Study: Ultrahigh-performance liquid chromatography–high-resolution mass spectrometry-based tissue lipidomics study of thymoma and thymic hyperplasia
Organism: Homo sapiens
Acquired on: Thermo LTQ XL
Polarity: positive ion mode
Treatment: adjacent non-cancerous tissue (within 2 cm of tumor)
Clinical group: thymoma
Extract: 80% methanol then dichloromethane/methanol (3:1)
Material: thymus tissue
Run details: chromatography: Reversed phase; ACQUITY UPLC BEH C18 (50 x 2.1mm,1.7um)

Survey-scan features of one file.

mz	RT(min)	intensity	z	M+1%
228.196	7.81	2.5e4	-	-
198.267	7.81	2.3e4	-	-
764.573	7.81	1.4e4	1	65
338.327	7.81	7.9e3	-	-
1000.786	7.81	7.2e3	1	89
754.537	7.82	1.8e4	1	49
746.509	7.82	1.7e4	1	43
750.583	7.82	9.6e3	-	-
238.095	7.82	8.2e3	-	-
800.552	7.82	8.2e3	-	-
685.435	7.82	8.1e3	-	-
724.487	7.82	7.4e3	-	-
908.612	7.82	7.2e3	-	-
608.383	7.82	6.4e3	-	-
422.303	7.84	3.0e4	-	-
384.337	7.84	1.8e4	1	38
603.438	7.84	1.6e4	-	-
610.540	7.84	1.5e4	1	51
701.410	7.84	7.9e3	1	54
966.081	7.84	7.6e3	-	-
267.983	7.84	7.3e3	-	-
384.327	7.84	6.8e3	-	-
930.604	7.84	6.6e3	-	-
1046.792	7.85	2.8e4	1	66
198.271	7.85	2.2e4	-	-
799.603	7.85	1.8e4	-	-
658.540	7.85	1.7e4	1	64
750.514	7.85	1.2e4	-	-
587.463	7.85	9.7e3	-	-
724.621	7.85	6.4e3	-	-
769.569	7.87	6.9e3	-	-
200.135	7.88	1.1e4	-	-
607.374	7.88	7.9e3	-	-
144.102	7.88	7.0e3	-	-
724.488	7.90	8.5e3	-	-
114.066	7.91	4.1e4	-	-
724.505	7.91	1.6e4	-	-
103.123	7.91	1.4e4	-	-
834.577	7.91	7.4e3	-	-
429.392	7.91	7.2e3	-	-
548.539	7.91	6.9e3	-	-
703.593	7.91	6.7e3	-	-
719.607	7.93	2.4e4	-	-
174.160	7.94	4.7e4	-	-
384.360	7.94	1.3e4	-	-
778.564	7.94	9.8e3	-	-
680.511	7.94	6.9e3	-	-
636.556	7.98	2.0e4	1	34
629.453	7.98	1.0e4	-	-
384.364	7.98	7.9e3	-	-
104.070	7.98	7.3e3	-	-
921.858	7.99	1.9e4	1	81
607.380	7.99	7.8e3	-	-
908.613	7.99	7.3e3	-	-
613.480	7.99	6.1e3	-	-
750.593	8.01	9.4e3	-	-
943.839	8.01	7.1e3	1	71
560.501	8.02	4.2e4	1	35
576.474	8.02	1.7e4	1	34
744.564	8.02	1.4e4	-	-
704.558	8.02	1.4e4	-	-
720.610	8.02	1.1e4	-	-
771.631	8.02	7.9e3	-	-
788.511	8.02	7.1e3	-	-
1098.012	8.04	2.1e4	1	72
1076.030	8.04	2.1e4	1	101
122.096	8.04	1.2e4	-	-
746.532	8.04	8.7e3	-	-
838.558	8.05	6.1e4	-	-
384.338	8.05	1.6e4	-	-
700.553	8.07	4.1e4	1	45
700.503	8.07	4.0e4	1	40
752.561	8.07	3.5e4	-	-
784.479	8.07	8.1e3	-	-
816.564	8.08	2.1e4	-	-
338.330	8.08	1.1e4	-	-
750.599	8.08	9.7e3	-	-
735.448	8.08	6.9e3	-	-
734.504	8.10	4.0e4	-	-
734.459	8.10	1.7e4	1	69
723.514	8.10	1.1e4	-	-
734.339	8.10	9.2e3	-	-
1117.908	8.10	9.1e3	-	-
768.506	8.10	7.1e3	-	-
772.540	8.10	6.6e3	-	-
818.518	8.10	6.5e3	-	-
735.533	8.11	3.5e4	-	-
731.577	8.11	2.7e4	1	43
731.565	8.11	2.1e4	1	57
734.863	8.11	1.0e4	-	-
734.811	8.11	9.6e3	-	-
175.134	8.11	9.6e3	-	-
816.496	8.11	8.7e3	-	-
157.134	8.11	7.1e3	-	-
734.285	8.11	6.6e3	2	143
756.551	8.13	5.6e4	1	47
780.588	8.13	3.9e4	1	50
735.621	8.13	3.0e4	-	-
200.139	8.13	2.3e4	-	-
762.539	8.13	1.8e4	1	57
